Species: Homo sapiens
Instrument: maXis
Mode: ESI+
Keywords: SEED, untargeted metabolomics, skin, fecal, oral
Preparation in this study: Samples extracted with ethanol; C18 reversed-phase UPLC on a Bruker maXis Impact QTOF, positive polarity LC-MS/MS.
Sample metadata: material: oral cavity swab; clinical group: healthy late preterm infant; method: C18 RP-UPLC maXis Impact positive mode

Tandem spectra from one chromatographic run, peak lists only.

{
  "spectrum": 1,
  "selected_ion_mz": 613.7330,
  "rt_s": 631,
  "productMz": [174.073,203.094,232.115,247.049,249.062,307.102,563.379,610.082,610.418,610.752],
  "int": [36,32,27,26,39,22,26,61,100,54]
}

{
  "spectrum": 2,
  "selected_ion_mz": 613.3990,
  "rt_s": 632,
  "productMz": [174.073,203.093,249.063,307.105,365.145,563.375,609.749,610.083,610.419,610.753],
  "int": [16,12,13,10,12,10,38,100,61,19]
}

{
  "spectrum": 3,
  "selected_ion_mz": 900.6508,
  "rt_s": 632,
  "productMz": [117.092,175.133,389.251,447.294,505.334,563.377,621.418,679.460,737.502,795.548],
  "int": [100,75,56,78,85,80,82,98,80,64]
}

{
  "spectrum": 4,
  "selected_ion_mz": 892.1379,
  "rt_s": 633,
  "productMz": [117.092,157.122,175.134,233.175,389.252,447.292,505.334,563.375,621.418,679.462],
  "int": [100,48,89,53,45,51,56,62,53,52]
}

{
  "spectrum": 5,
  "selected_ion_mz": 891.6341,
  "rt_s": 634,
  "productMz": [115.076,117.091,157.123,175.134,233.175,447.294,505.338,563.378,679.460,888.104],
  "int": [48,100,48,75,49,55,49,47,48,52]
}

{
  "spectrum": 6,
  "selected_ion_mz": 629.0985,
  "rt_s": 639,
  "productMz": [175.133,232.115,389.251,438.288,447.289,467.309,505.336,563.378,621.414,629.096],
  "int": [6,7,8,8,8,6,8,11,9,100]
}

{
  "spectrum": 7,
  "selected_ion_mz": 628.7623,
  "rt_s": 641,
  "productMz": [117.090,186.123,203.093,389.252,409.266,447.293,505.334,563.374,621.419,628.762],
  "int": [6,4,4,6,4,7,7,6,9,100]
}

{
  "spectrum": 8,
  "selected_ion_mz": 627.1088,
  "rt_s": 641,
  "productMz": [380.245,389.253,409.269,438.291,447.293,467.311,505.334,563.376,621.420,624.035],
  "int": [55,76,56,70,100,63,75,76,91,58]
}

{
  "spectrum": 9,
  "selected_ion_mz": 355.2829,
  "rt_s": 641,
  "productMz": [105.034,267.017,355.284],
  "int": [16,7,100]
}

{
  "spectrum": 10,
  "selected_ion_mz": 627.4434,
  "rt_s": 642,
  "productMz": [117.091,389.252,409.269,438.290,447.293,467.308,496.332,505.335,563.377,621.418],
  "int": [43,87,56,50,100,60,47,94,76,82]
}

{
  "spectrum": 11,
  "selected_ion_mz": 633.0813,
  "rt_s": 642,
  "productMz": [174.073,203.095,232.114,249.063,365.146,621.418,629.430,629.764,630.099,630.435],
  "int": [29,21,17,21,18,16,81,100,42,15]
}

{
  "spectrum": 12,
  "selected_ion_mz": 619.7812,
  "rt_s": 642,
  "productMz": [117.092,389.250,409.269,438.290,447.294,477.989,505.335,540.005,558.015,563.376],
  "int": [27,32,22,23,37,29,29,100,33,22]
}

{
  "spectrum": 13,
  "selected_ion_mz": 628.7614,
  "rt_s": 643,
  "productMz": [175.133,389.251,409.268,438.287,447.293,467.310,505.333,563.377,621.420,628.762],
  "int": [4,7,5,5,9,5,9,7,9,100]
}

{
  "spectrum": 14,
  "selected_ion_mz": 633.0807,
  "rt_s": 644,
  "productMz": [174.073,203.093,232.115,249.064,307.104,563.377,621.416,629.428,629.765,630.100],
  "int": [26,22,20,30,21,20,19,100,94,45]
}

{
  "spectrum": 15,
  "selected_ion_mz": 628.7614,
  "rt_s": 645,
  "productMz": [117.091,389.251,409.268,438.290,447.293,467.312,505.334,563.378,621.418,628.761],
  "int": [4,8,5,5,8,4,9,8,8,100]
}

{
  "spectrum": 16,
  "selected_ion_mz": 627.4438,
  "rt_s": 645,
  "productMz": [117.091,380.246,389.252,409.266,438.290,447.294,467.311,505.335,563.379,621.416],
  "int": [67,43,70,50,51,100,48,85,82,89]
}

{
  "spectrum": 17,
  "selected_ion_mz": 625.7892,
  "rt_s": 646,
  "productMz": [117.092,389.253,409.267,438.288,447.295,505.335,563.378,621.417,622.030,623.032],
  "int": [39,55,35,42,63,57,41,44,61,100]
}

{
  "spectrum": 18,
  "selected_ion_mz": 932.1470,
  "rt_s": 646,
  "productMz": [117.092,389.251,447.296,505.333,563.374,621.417,679.461,737.506,795.542,932.149],
  "int": [7,6,9,8,8,9,9,8,8,100]
}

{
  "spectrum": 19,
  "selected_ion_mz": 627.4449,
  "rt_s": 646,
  "productMz": [117.092,174.072,380.248,389.252,409.268,438.290,447.293,505.335,563.376,621.419],
  "int": [48,46,45,83,47,55,100,97,83,79]
}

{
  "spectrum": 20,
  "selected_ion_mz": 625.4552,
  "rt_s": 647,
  "productMz": [389.252,438.288,447.295,467.308,505.334,540.005,563.378,621.419,622.030,623.032],
  "int": [15,10,15,10,16,11,11,12,100,24]
}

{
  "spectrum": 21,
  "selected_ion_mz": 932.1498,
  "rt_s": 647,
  "productMz": [175.134,389.253,447.292,505.337,563.377,621.419,679.460,737.502,795.545,932.149],
  "int": [6,7,9,8,7,9,10,8,6,100]
}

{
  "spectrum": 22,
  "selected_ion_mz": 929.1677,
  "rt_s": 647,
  "productMz": [117.091,157.123,175.134,186.124,447.293,505.335,563.377,621.418,679.461,737.501],
  "int": [100,55,90,54,60,60,66,63,68,58]
}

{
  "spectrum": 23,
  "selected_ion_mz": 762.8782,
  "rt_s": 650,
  "productMz": [117.092,175.134,409.268,438.288,447.295,467.310,496.331,505.335,621.419,737.502],
  "int": [99,66,79,90,100,74,86,78,84,91]
}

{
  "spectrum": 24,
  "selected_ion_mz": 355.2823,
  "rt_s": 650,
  "productMz": [105.034,115.967,133.976,164.998,355.283],
  "int": [17,6,5,6,100]
}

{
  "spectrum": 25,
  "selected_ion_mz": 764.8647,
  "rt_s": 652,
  "productMz": [117.092,409.268,438.287,447.293,467.310,496.330,505.335,525.352,737.505,764.862],
  "int": [14,16,19,15,22,16,15,14,17,100]
}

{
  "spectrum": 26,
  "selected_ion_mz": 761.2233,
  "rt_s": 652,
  "productMz": [117.092,175.134,438.288,467.310,467.811,496.334,505.333,554.374,621.420,737.500],
  "int": [100,72,77,83,63,88,73,73,68,81]
}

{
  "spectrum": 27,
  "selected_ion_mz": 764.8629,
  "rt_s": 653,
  "productMz": [409.269,438.289,447.296,467.309,496.330,525.348,554.374,679.461,737.506,764.863],
  "int": [17,19,16,20,19,14,13,15,13,100]
}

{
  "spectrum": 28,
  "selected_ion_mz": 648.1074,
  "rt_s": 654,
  "productMz": [117.091,337.104,389.249,409.268,438.288,447.296,467.309,563.377,621.420,648.109],
  "int": [6,36,9,8,8,11,7,8,11,100]
}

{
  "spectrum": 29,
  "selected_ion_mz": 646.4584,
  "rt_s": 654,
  "productMz": [117.090,175.134,337.106,389.251,409.269,438.291,447.292,505.336,563.376,621.419],
  "int": [55,42,100,71,55,58,93,90,62,60]
}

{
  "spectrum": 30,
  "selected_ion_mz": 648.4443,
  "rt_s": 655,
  "productMz": [117.092,337.105,389.252,409.266,438.290,447.295,505.335,563.376,621.422,648.444],
  "int": [6,26,8,8,8,10,9,9,9,100]
}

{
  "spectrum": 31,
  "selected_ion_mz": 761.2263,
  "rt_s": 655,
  "productMz": [117.091,409.270,438.290,447.295,467.311,496.331,505.337,525.353,621.418,679.461],
  "int": [87,77,100,79,91,81,69,70,69,72]
}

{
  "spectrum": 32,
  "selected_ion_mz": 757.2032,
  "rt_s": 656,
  "productMz": [117.091,175.133,409.268,438.290,447.293,467.310,496.333,505.335,563.375,621.419],
  "int": [100,91,60,70,80,71,69,65,72,62]
}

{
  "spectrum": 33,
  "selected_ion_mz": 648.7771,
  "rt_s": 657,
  "productMz": [117.092,337.105,389.252,438.290,447.293,467.311,505.337,563.378,621.419,648.778],
  "int": [9,21,11,11,16,9,13,12,14,100]
}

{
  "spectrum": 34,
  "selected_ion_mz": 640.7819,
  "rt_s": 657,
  "productMz": [117.091,175.134,389.251,409.268,438.289,447.293,467.312,505.335,563.377,621.417],
  "int": [57,46,67,58,55,100,46,52,42,39]
}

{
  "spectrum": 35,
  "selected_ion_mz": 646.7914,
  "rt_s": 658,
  "productMz": [117.092,380.248,389.251,409.267,438.288,447.294,467.310,505.336,563.375,621.420],
  "int": [49,57,74,58,50,100,54,87,69,85]
}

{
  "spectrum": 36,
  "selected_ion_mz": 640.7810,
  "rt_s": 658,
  "productMz": [117.092,175.133,389.252,409.269,438.289,447.293,467.310,505.335,563.379,621.422],
  "int": [70,49,79,59,62,100,58,94,58,61]
}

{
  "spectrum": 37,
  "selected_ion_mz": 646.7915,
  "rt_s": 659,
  "productMz": [117.092,380.247,389.252,409.267,438.288,447.293,467.310,505.336,563.376,621.418],
  "int": [53,47,77,53,62,100,61,81,67,81]
}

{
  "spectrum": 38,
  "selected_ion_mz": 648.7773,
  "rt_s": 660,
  "productMz": [337.104,389.251,409.268,438.291,447.294,467.308,505.335,563.376,621.420,648.777],
  "int": [11,13,9,10,12,8,12,13,12,100]
}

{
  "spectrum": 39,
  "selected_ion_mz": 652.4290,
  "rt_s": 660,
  "productMz": [174.073,203.094,249.062,261.135,337.104,621.422,648.443,648.779,649.112,649.447],
  "int": [17,19,17,14,52,16,15,89,100,53]
}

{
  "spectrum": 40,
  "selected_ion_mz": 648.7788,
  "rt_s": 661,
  "productMz": [337.105,389.251,409.269,438.288,447.294,467.311,505.335,563.376,621.421,648.779],
  "int": [9,13,10,11,17,10,13,13,13,100]
}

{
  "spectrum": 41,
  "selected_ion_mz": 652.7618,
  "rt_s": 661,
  "productMz": [174.073,203.095,232.115,249.062,337.106,563.380,621.418,649.112,649.448,649.782],
  "int": [41,35,29,38,100,31,34,73,81,31]
}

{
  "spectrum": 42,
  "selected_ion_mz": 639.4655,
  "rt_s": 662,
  "productMz": [117.092,175.133,380.248,389.251,409.268,438.289,447.293,467.311,505.335,621.421],
  "int": [58,52,55,76,68,64,100,67,62,54]
}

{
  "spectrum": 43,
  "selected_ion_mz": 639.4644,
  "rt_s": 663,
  "productMz": [117.092,175.134,380.248,389.252,409.267,438.290,447.294,467.311,505.335,563.377],
  "int": [74,47,52,80,57,78,100,50,69,50]
}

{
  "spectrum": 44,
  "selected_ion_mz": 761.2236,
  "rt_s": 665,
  "productMz": [117.091,389.249,409.268,438.289,447.293,467.312,496.332,621.417,679.460,737.502],
  "int": [83,77,84,96,78,100,91,66,78,92]
}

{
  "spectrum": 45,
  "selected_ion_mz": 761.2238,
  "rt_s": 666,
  "productMz": [117.092,389.250,409.268,438.289,447.295,467.312,496.330,525.354,621.418,679.461],
  "int": [81,75,90,100,78,97,84,66,68,69]
}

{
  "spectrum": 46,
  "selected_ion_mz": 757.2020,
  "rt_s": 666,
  "productMz": [117.091,175.133,389.253,409.268,438.289,447.294,467.310,496.330,505.334,679.462],
  "int": [100,90,67,71,78,79,71,70,65,70]
}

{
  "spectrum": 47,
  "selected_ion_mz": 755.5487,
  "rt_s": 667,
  "productMz": [117.092,175.134,389.254,409.268,438.288,447.296,467.310,496.334,505.335,737.506],
  "int": [100,84,53,64,77,59,69,64,57,64]
}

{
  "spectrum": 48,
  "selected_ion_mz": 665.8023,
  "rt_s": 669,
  "productMz": [117.092,175.134,186.125,389.250,409.263,447.293,467.312,505.335,563.376,621.417],
  "int": [75,47,47,75,48,99,79,100,63,83]
}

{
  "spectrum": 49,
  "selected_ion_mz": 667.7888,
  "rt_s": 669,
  "productMz": [117.092,380.245,389.253,409.267,447.292,467.311,505.337,563.377,621.415,667.792],
  "int": [6,7,7,7,13,6,11,10,11,100]
}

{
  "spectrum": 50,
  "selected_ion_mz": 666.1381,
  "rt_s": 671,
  "productMz": [117.091,380.247,389.251,409.268,438.289,447.293,467.308,505.337,563.375,621.419],
  "int": [56,64,70,68,74,78,60,100,74,89]
}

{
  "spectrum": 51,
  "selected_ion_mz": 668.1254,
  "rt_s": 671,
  "productMz": [380.247,389.250,409.267,438.288,447.297,467.310,505.335,563.380,621.419,668.125],
  "int": [9,11,13,13,16,10,14,8,11,100]
}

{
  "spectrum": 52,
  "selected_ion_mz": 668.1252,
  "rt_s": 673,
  "productMz": [389.251,409.268,438.287,447.294,467.309,496.330,505.332,563.378,621.419,668.125],
  "int": [13,12,12,16,12,9,12,11,14,100]
}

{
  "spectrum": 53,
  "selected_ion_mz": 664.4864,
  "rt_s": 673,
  "productMz": [117.091,175.134,389.250,409.267,438.287,447.293,467.310,505.336,563.377,621.420],
  "int": [53,47,87,68,72,100,60,78,67,75]
}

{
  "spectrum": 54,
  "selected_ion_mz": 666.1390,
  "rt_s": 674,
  "productMz": [117.092,389.251,409.268,438.290,447.292,467.310,496.333,505.334,563.377,621.417],
  "int": [59,76,59,65,100,60,50,69,78,73]
}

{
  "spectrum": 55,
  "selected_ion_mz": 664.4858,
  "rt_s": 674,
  "productMz": [117.092,389.251,409.267,438.289,447.292,467.310,496.331,505.336,563.378,621.418],
  "int": [57,77,60,69,100,56,46,79,57,77]
}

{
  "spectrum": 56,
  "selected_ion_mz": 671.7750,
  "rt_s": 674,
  "productMz": [232.114,247.049,249.063,563.380,621.419,667.792,668.126,668.460,668.795,669.129],
  "int": [7,6,6,6,8,17,100,76,42,10]
}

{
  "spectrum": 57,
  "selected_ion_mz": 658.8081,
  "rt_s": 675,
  "productMz": [117.091,389.250,409.266,438.292,447.294,467.309,496.332,505.334,525.351,563.376],
  "int": [84,76,78,69,100,57,62,70,48,49]
}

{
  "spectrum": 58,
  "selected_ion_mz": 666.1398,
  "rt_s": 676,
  "productMz": [117.092,389.251,409.268,438.290,447.295,467.311,496.331,505.335,563.378,621.420],
  "int": [67,73,59,69,100,55,51,82,74,83]
}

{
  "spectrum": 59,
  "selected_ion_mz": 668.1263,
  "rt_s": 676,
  "productMz": [389.251,409.269,438.290,447.294,467.312,496.330,505.335,563.378,621.418,668.126],
  "int": [10,11,11,15,11,8,12,11,12,100]
}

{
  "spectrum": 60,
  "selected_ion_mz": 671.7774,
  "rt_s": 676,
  "productMz": [174.072,203.093,232.114,365.146,621.419,667.793,668.126,668.460,668.795,669.130],
  "int": [9,7,10,8,8,14,80,100,44,12]
}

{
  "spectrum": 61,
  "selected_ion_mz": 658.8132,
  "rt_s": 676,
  "productMz": [117.092,380.247,389.252,409.267,438.290,447.294,467.311,496.331,505.334,563.378],
  "int": [90,62,90,65,62,100,74,58,84,70]
}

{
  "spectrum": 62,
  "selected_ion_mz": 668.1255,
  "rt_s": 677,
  "productMz": [389.252,409.269,438.289,447.293,467.310,496.331,505.335,563.377,621.419,668.126],
  "int": [11,10,11,14,8,9,11,11,11,100]
}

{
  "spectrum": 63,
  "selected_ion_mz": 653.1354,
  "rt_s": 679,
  "productMz": [108.087,117.092,157.123,175.133,337.106,338.107,389.251,447.294,505.333,563.379],
  "int": [31,27,14,22,100,20,13,18,13,15]
}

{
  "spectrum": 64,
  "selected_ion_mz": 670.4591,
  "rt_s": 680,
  "productMz": [667.455,667.790,668.125,668.460,668.793],
  "int": [93,100,69,30,11]
}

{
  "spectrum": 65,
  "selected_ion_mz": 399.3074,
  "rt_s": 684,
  "productMz": [115.963,116.973,117.962,264.107,352.681,396.459,399.308],
  "int": [7,4,3,4,10,3,100]
}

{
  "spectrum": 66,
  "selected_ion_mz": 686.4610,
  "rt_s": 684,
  "productMz": [115.076,117.092,174.073,387.239,438.290,467.309,496.330,563.375,679.461,686.465],
  "int": [11,9,11,9,10,11,12,9,10,100]
}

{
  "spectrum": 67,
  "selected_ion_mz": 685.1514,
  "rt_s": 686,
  "productMz": [117.092,409.268,438.290,447.296,467.312,505.330,525.356,563.377,621.423,679.459],
  "int": [84,78,67,66,75,62,55,100,91,77]
}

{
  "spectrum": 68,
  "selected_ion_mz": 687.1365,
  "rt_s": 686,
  "productMz": [117.091,380.251,389.253,438.292,505.337,563.373,621.416,679.455,685.437,687.139],
  "int": [7,7,11,8,8,7,8,7,11,100]
}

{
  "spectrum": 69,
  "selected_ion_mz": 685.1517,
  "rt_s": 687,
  "productMz": [117.091,380.248,389.251,409.268,438.292,447.293,505.336,563.378,621.420,679.459],
  "int": [76,61,88,66,66,96,100,70,73,95]
}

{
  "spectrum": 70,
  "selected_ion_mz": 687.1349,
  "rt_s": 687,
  "productMz": [380.246,389.251,409.267,438.290,447.293,467.312,505.334,621.417,679.462,687.139],
  "int": [6,8,9,7,8,7,9,9,8,100]
}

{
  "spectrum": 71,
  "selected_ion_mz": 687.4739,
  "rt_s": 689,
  "productMz": [380.246,389.252,409.267,438.287,447.293,467.311,505.334,621.418,679.463,687.472],
  "int": [11,11,10,12,14,13,11,12,13,100]
}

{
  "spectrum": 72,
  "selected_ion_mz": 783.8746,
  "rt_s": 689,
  "productMz": [409.265,438.289,447.293,467.308,496.333,505.336,525.352,679.462,737.504,783.877],
  "int": [9,10,12,14,12,9,9,8,11,100]
}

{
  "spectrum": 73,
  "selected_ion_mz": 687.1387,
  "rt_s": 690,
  "productMz": [389.251,409.267,438.290,447.293,467.310,505.337,563.375,621.420,679.463,687.139],
  "int": [6,6,8,7,6,6,6,6,8,100]
}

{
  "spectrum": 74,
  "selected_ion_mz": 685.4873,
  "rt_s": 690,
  "productMz": [117.091,389.251,409.268,438.287,447.293,467.311,505.336,563.379,621.420,679.461],
  "int": [62,75,86,92,100,87,89,80,88,87]
}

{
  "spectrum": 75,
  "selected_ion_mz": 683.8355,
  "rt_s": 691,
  "productMz": [389.251,409.269,438.293,447.294,467.310,496.331,505.335,563.380,621.419,679.462],
  "int": [78,68,80,100,74,63,73,79,73,81]
}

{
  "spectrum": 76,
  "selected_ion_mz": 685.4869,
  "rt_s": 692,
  "productMz": [117.092,389.251,409.268,438.291,447.292,467.311,505.333,563.377,621.421,679.461],
  "int": [65,77,68,62,100,71,76,70,73,84]
}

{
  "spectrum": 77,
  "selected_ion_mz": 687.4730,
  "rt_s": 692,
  "productMz": [389.252,409.269,438.289,447.295,467.310,496.331,563.377,621.420,679.460,687.473],
  "int": [9,10,11,11,10,8,9,10,11,100]
}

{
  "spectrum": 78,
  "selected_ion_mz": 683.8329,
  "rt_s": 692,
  "productMz": [117.091,389.252,409.268,438.289,447.295,467.309,496.329,505.334,621.420,679.460],
  "int": [68,68,80,82,100,77,63,85,80,93]
}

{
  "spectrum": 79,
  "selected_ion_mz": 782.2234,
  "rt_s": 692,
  "productMz": [117.091,409.270,438.290,447.294,467.309,496.331,505.337,525.353,621.422,737.499],
  "int": [81,83,96,86,100,98,81,80,80,82]
}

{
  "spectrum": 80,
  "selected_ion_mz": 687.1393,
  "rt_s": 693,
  "productMz": [389.250,409.266,438.288,447.292,467.309,505.335,563.376,621.419,679.460,687.138],
  "int": [6,7,7,7,6,6,6,5,7,100]
}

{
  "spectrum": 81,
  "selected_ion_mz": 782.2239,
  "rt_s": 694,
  "productMz": [117.091,186.125,409.267,438.292,447.294,467.309,496.332,505.333,621.420,737.504],
  "int": [87,73,81,91,67,100,94,77,71,74]
}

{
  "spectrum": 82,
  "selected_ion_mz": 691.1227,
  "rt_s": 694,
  "productMz": [174.073,203.092,209.034,679.459,686.806,687.139,687.474,687.808,688.141,688.475],
  "int": [3,3,3,3,3,15,100,76,38,12]
}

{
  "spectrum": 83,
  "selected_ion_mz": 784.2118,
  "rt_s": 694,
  "productMz": [380.247,409.268,438.291,447.294,467.313,496.331,525.348,583.396,737.503,784.211],
  "int": [11,12,15,12,20,15,16,10,13,100]
}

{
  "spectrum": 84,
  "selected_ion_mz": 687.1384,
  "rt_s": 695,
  "productMz": [389.252,409.267,438.288,447.293,467.310,505.336,563.377,621.419,679.461,687.139],
  "int": [5,5,6,7,6,6,6,6,7,100]
}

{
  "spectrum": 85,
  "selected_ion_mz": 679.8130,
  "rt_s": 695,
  "productMz": [117.092,337.106,365.137,366.140,389.252,447.294,467.310,496.332,563.379,621.419],
  "int": [28,49,100,28,27,35,27,27,27,26]
}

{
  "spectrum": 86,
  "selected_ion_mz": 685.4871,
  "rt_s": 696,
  "productMz": [117.092,389.252,409.269,438.289,447.293,467.311,505.335,563.378,621.419,679.462],
  "int": [60,73,69,76,98,74,74,69,78,100]
}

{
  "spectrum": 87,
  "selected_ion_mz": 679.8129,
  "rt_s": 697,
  "productMz": [117.092,337.106,365.137,366.141,389.253,438.289,447.293,467.309,505.338,563.376],
  "int": [27,42,100,31,32,27,40,26,30,26]
}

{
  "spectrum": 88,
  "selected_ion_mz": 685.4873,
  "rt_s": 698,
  "productMz": [389.252,409.270,438.290,447.293,467.311,496.331,505.335,563.378,621.420,679.462],
  "int": [73,73,76,100,77,66,90,82,79,95]
}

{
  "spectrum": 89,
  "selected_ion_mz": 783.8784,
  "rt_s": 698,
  "productMz": [409.269,438.292,447.296,467.310,496.331,505.335,525.355,554.374,737.499,783.877],
  "int": [9,10,9,11,11,7,9,8,8,100]
}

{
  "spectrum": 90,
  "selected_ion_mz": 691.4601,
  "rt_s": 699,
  "productMz": [174.072,203.095,247.047,249.060,621.417,679.458,687.473,687.809,688.144,688.478],
  "int": [6,6,7,6,8,8,19,100,75,30]
}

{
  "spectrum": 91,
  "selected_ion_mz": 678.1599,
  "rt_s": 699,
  "productMz": [117.093,337.106,365.137,366.140,389.251,409.269,438.289,447.294,467.310,505.334],
  "int": [22,50,100,21,22,25,29,29,26,23]
}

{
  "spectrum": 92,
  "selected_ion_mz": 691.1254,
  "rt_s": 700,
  "productMz": [505.334,563.378,621.417,679.461,687.137,687.473,687.808,688.142,688.475,688.808],
  "int": [3,3,3,4,13,100,84,40,11,4]
}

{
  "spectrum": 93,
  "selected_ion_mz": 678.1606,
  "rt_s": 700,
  "productMz": [337.105,365.136,366.138,389.251,409.267,438.290,447.295,467.311,496.332,505.335],
  "int": [44,100,21,23,24,25,24,29,21,19]
}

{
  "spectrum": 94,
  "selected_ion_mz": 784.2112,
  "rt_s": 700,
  "productMz": [117.092,409.268,438.291,467.309,496.331,496.835,525.353,554.371,679.461,784.211],
  "int": [9,16,17,15,13,9,11,10,9,100]
}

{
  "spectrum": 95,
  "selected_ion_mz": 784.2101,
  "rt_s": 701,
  "productMz": [380.247,409.267,438.288,447.294,467.310,496.332,525.352,554.372,737.503,784.211],
  "int": [13,16,13,11,15,11,12,10,11,100]
}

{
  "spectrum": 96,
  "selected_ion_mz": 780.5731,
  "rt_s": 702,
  "productMz": [380.247,409.268,438.288,447.293,467.310,496.331,525.353,525.854,554.373,737.501],
  "int": [59,63,84,59,100,60,68,57,58,59]
}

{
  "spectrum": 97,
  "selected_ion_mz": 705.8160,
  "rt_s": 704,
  "productMz": [115.076,117.092,365.137,366.141,389.253,563.384,686.808,687.142,687.471,705.816],
  "int": [5,6,100,21,6,6,10,6,5,54]
}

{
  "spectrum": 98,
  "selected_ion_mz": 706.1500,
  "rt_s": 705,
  "productMz": [365.137,366.141,409.266,438.291,447.293,496.330,679.462,686.807,687.141,706.151],
  "int": [99,19,7,7,9,8,6,8,6,100]
}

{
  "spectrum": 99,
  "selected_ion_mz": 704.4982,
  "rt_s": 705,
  "productMz": [175.134,365.136,366.140,389.247,438.290,447.289,496.332,505.338,621.419,679.458],
  "int": [10,100,18,8,11,11,8,11,9,9]
}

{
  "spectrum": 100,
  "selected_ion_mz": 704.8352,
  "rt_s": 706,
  "productMz": [117.091,365.138,366.138,389.254,438.286,447.296,496.331,505.338,554.371,679.461],
  "int": [8,100,12,10,9,13,9,11,8,8]
}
